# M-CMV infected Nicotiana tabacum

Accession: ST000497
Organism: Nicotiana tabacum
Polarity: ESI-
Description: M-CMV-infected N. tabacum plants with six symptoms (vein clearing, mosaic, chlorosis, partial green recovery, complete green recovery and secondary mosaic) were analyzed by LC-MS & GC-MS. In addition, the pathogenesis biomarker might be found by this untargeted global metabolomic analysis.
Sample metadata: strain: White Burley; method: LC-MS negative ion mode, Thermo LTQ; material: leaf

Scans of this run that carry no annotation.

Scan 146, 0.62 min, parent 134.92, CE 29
m/z & Relative \\
74.75 & 333 \\
88.74 & 558 \\
90.78 & 103 \\
115.93 & 258 \\
116.94 & 1163 \\
134.93 & 9999 \\

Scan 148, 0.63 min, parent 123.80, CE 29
m/z & Relative \\
61.78 & 9999 \\
79.59 & 7236 \\
123.71 & 9887 \\

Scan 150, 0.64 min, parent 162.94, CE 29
m/z & Relative \\
61.70 & 7851 \\
117.71 & 9999 \\
118.73 & 525 \\
162.70 & 6054 \\

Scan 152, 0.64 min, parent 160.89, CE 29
m/z & Relative \\
116.71 & 9999 \\
117.78 & 536 \\

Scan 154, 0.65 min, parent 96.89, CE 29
m/z & Relative \\
52.76 & 249 \\
96.71 & 9999 \\

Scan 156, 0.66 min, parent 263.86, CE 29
m/z & Relative \\
162.82 & 9999 \\
218.73 & 1484 \\

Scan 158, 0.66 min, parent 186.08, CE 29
m/z & Relative \\
88.85 & 577 \\
89.76 & 660 \\
90.79 & 2029 \\
91.81 & 3281 \\
92.76 & 2440 \\
115.95 & 1562 \\
116.92 & 1317 \\
121.91 & 1351 \\
122.79 & 1522 \\
123.86 & 5297 \\
124.88 & 881 \\
134.99 & 1029 \\
135.95 & 1102 \\
145.92 & 1216 \\
146.88 & 4543 \\
147.84 & 5317 \\
149.03 & 1633 \\
155.01 & 1119 \\
155.99 & 591 \\
165.91 & 3078 \\
166.89 & 9999 \\
167.90 & 7099 \\

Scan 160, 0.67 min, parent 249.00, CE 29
m/z & Relative \\
127.83 & 1615 \\
136.19 & 3723 \\
137.03 & 4455 \\
141.01 & 1333 \\
144.90 & 2340 \\
146.79 & 3261 \\
148.87 & 1100 \\
174.02 & 4057 \\
178.81 & 1332 \\
184.01 & 1915 \\
184.72 & 2817 \\
185.92 & 1921 \\
186.96 & 2759 \\
187.98 & 3364 \\
189.12 & 1345 \\
190.27 & 902 \\
204.92 & 9999 \\
209.61 & 1701 \\
215.55 & 901 \\
223.04 & 1286 \\
229.89 & 1495 \\
230.67 & 1235 \\

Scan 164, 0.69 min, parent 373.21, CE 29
m/z & Relative \\
124.06 & 529 \\
184.24 & 630 \\
185.02 & 3984 \\
185.84 & 9999 \\
311.06 & 712 \\

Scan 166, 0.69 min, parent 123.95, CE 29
m/z & Relative \\
61.80 & 9999 \\
79.58 & 7270 \\
123.74 & 1579 \\

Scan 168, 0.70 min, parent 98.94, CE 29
m/z & Relative \\
54.74 & 218 \\
98.72 & 9999 \\

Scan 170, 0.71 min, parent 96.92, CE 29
m/z & Relative \\
52.82 & 212 \\
96.72 & 9999 \\

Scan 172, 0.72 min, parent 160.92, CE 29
m/z & Relative \\
116.67 & 9999 \\

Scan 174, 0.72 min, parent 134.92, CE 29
m/z & Relative \\
88.90 & 510 \\
90.87 & 9999 \\
115.77 & 409 \\
116.76 & 1022 \\
134.80 & 6811 \\

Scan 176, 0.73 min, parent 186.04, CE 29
m/z & Relative \\
89.88 & 587 \\
90.78 & 1439 \\
91.96 & 2293 \\
92.82 & 1451 \\
100.85 & 1130 \\
115.81 & 1297 \\
116.99 & 1066 \\
121.93 & 1024 \\
122.81 & 1720 \\
123.78 & 4834 \\
124.94 & 794 \\
134.94 & 682 \\
135.88 & 767 \\
141.00 & 1009 \\
145.86 & 1363 \\
146.98 & 4218 \\
147.88 & 4355 \\
148.90 & 1415 \\
154.94 & 792 \\
165.91 & 2929 \\
166.97 & 9999 \\
167.99 & 7240 \\

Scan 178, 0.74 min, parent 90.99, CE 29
m/z & Relative \\
58.86 & 101 \\
70.76 & 143 \\
88.87 & 224 \\
90.71 & 9999 \\

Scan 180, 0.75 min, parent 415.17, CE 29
m/z & Relative \\
124.87 & 1133 \\
130.77 & 770 \\
142.97 & 2905 \\
148.75 & 408 \\
160.89 & 2306 \\
179.04 & 9999 \\
184.91 & 625 \\
221.07 & 1919 \\
235.14 & 9189 \\
253.19 & 8744 \\
263.00 & 2463 \\
280.91 & 411 \\
287.05 & 3584 \\
305.20 & 4440 \\
323.15 & 2099 \\
397.20 & 2092 \\

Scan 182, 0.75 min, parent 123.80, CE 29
m/z & Relative \\
61.75 & 9999 \\
79.70 & 6840 \\
123.81 & 7104 \\

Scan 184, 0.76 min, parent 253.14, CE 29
m/z & Relative \\
86.79 & 451 \\
88.81 & 2016 \\
100.94 & 2293 \\
112.92 & 2805 \\
118.88 & 1477 \\
124.78 & 437 \\
130.93 & 837 \\
142.87 & 2639 \\
160.82 & 9999 \\
178.88 & 3899 \\

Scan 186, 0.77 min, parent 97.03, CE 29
m/z & Relative \\
52.82 & 159 \\
96.71 & 9999 \\

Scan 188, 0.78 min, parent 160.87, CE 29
m/z & Relative \\
116.73 & 9999 \\
129.82 & 843 \\

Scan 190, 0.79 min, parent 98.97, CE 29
m/z & Relative \\
54.76 & 290 \\
98.69 & 9999 \\

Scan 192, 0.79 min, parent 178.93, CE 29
m/z & Relative \\
88.79 & 719 \\
118.79 & 634 \\
134.64 & 9999 \\
142.85 & 1279 \\
160.97 & 2250 \\

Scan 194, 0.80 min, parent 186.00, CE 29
m/z & Relative \\
89.87 & 746 \\
90.85 & 1328 \\
91.79 & 1950 \\
92.78 & 1943 \\
100.90 & 887 \\
110.63 & 693 \\
115.85 & 1308 \\
116.93 & 1308 \\
122.01 & 1203 \\
122.90 & 1526 \\
123.86 & 3186 \\
125.00 & 1592 \\
134.86 & 951 \\
141.07 & 804 \\
145.88 & 857 \\
146.93 & 3557 \\
147.88 & 3662 \\
148.90 & 1063 \\
155.00 & 965 \\
165.92 & 2546 \\
166.92 & 9999 \\
167.93 & 5805 \\

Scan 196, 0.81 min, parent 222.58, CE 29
m/z & Relative \\
121.93 & 1066 \\
159.91 & 1084 \\
178.79 & 9999 \\
186.13 & 937 \\
199.81 & 569 \\
204.90 & 551 \\
208.67 & 1058 \\
222.81 & 1952 \\

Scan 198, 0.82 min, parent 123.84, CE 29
m/z & Relative \\
61.85 & 9999 \\
79.55 & 7338 \\
123.78 & 2663 \\

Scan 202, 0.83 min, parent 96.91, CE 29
m/z & Relative \\
52.81 & 187 \\
96.73 & 9999 \\

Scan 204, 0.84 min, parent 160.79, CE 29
m/z & Relative \\
116.79 & 9999 \\

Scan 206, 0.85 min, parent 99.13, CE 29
m/z & Relative \\
54.78 & 9999 \\

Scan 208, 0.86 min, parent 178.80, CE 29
m/z & Relative \\
134.73 & 9999 \\
142.92 & 601 \\
160.96 & 1175 \\

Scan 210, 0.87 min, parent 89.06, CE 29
m/z & Relative \\
57.90 & 3 \\
70.89 & 37 \\
88.80 & 9999 \\

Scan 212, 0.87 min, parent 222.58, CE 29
m/z & Relative \\
121.80 & 613 \\
178.64 & 9999 \\
199.89 & 551 \\
204.82 & 569 \\
208.89 & 1467 \\
210.08 & 435 \\
222.86 & 1124 \\

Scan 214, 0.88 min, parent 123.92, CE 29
m/z & Relative \\
61.77 & 9999 \\
79.24 & 2741 \\
79.85 & 5078 \\
123.79 & 997 \\

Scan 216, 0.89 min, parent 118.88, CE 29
m/z & Relative \\
58.10 & 266 \\
58.79 & 908 \\
73.85 & 514 \\
74.74 & 4162 \\
86.83 & 231 \\
89.78 & 330 \\
90.77 & 219 \\
100.82 & 2484 \\
118.77 & 9999 \\

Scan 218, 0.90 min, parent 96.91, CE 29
m/z & Relative \\
52.83 & 125 \\
96.86 & 9999 \\

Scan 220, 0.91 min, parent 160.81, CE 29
m/z & Relative \\
116.78 & 9999 \\

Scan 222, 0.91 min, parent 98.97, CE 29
m/z & Relative \\
54.79 & 395 \\
98.70 & 9999 \\

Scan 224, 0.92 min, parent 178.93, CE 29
m/z & Relative \\
86.84 & 475 \\
88.85 & 453 \\
118.93 & 451 \\
134.68 & 9999 \\
142.92 & 688 \\
160.90 & 1452 \\

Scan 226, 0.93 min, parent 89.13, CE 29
m/z & Relative \\
70.89 & 27 \\
88.80 & 9999 \\

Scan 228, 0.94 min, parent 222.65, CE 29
m/z & Relative \\
177.91 & 884 \\
178.68 & 9999 \\
199.89 & 776 \\
205.05 & 544 \\
208.90 & 841 \\
222.96 & 1045 \\

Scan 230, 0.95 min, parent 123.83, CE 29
m/z & Relative \\
61.61 & 9999 \\
79.61 & 7338 \\
123.93 & 927 \\

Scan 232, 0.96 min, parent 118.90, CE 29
m/z & Relative \\
57.62 & 142 \\
58.74 & 1213 \\
72.97 & 330 \\
73.78 & 1186 \\
74.91 & 2962 \\
76.12 & 464 \\
86.70 & 176 \\
89.85 & 280 \\
90.99 & 268 \\
99.81 & 332 \\
100.77 & 1770 \\
118.80 & 9999 \\

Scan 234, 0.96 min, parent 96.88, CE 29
m/z & Relative \\
52.79 & 177 \\
96.89 & 9999 \\

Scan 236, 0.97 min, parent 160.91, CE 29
m/z & Relative \\
116.76 & 9999 \\

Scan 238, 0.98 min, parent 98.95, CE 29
m/z & Relative \\
54.73 & 312 \\
98.75 & 9999 \\

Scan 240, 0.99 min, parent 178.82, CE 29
m/z & Relative \\
134.76 & 9999 \\
142.75 & 621 \\
160.98 & 1208 \\

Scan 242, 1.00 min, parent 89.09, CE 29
m/z & Relative \\
70.93 & 23 \\
88.71 & 9999 \\

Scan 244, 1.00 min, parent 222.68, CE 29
m/z & Relative \\
100.85 & 1197 \\
112.92 & 493 \\
160.83 & 8119 \\
178.75 & 9999 \\
180.95 & 592 \\
199.81 & 495 \\
204.96 & 568 \\
209.01 & 956 \\
222.95 & 942 \\

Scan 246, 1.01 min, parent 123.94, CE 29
m/z & Relative \\
61.80 & 9999 \\
79.09 & 1568 \\
79.77 & 6181 \\
123.98 & 1006 \\

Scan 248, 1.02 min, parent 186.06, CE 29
m/z & Relative \\
90.86 & 1870 \\
91.74 & 1886 \\
92.92 & 1337 \\
98.76 & 846 \\
110.71 & 809 \\
115.96 & 1612 \\
116.76 & 1230 \\
121.67 & 2313 \\
122.82 & 1847 \\
123.93 & 3432 \\
124.89 & 3825 \\
134.98 & 761 \\
140.87 & 4829 \\
142.90 & 1026 \\
146.95 & 3789 \\
148.04 & 4714 \\
149.07 & 1207 \\
154.95 & 976 \\
165.96 & 3488 \\
166.93 & 9999 \\
168.07 & 6523 \\
168.97 & 1019 \\

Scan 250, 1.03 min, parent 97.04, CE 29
m/z & Relative \\
52.74 & 181 \\
96.90 & 9999 \\

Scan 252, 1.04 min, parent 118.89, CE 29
m/z & Relative \\
58.57 & 665 \\
72.66 & 364 \\
73.73 & 1202 \\
74.70 & 3799 \\
76.78 & 190 \\
88.74 & 300 \\
89.94 & 600 \\
90.88 & 446 \\
100.96 & 2248 \\
118.80 & 9999 \\

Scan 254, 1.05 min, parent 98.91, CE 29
m/z & Relative \\
54.64 & 395 \\
98.70 & 9999 \\

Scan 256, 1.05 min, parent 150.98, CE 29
m/z & Relative \\
99.76 & 328 \\
150.89 & 9999 \\

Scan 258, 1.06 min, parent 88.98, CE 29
m/z & Relative \\
87.88 & 1222 \\
88.88 & 9999 \\

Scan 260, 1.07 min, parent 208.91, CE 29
m/z & Relative \\
191.00 & 9999 \\
208.90 & 9408 \\

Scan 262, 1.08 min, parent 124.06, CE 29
m/z & Relative \\
61.65 & 9999 \\
79.03 & 1878 \\
79.73 & 6659 \\
123.94 & 969 \\

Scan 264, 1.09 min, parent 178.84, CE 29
m/z & Relative \\
88.84 & 429 \\
118.95 & 452 \\
134.77 & 9999 \\
142.82 & 758 \\
160.85 & 1732 \\

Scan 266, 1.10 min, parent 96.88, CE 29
m/z & Relative \\
52.79 & 241 \\
96.67 & 9999 \\

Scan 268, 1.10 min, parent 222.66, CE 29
m/z & Relative \\
178.74 & 9999 \\
204.79 & 513 \\
223.02 & 1125 \\

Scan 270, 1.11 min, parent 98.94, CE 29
m/z & Relative \\
54.65 & 362 \\
98.78 & 9999 \\

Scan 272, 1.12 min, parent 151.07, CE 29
m/z & Relative \\
50.60 & 152 \\
88.65 & 241 \\
99.09 & 170 \\
99.85 & 1418 \\
100.85 & 269 \\
107.83 & 181 \\
118.80 & 359 \\
121.79 & 576 \\
122.87 & 85 \\
131.07 & 496 \\
132.01 & 212 \\
132.92 & 852 \\
133.86 & 64 \\
135.91 & 295 \\
150.99 & 9999 \\

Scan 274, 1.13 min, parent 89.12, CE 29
m/z & Relative \\
87.93 & 1036 \\
88.82 & 9999 \\
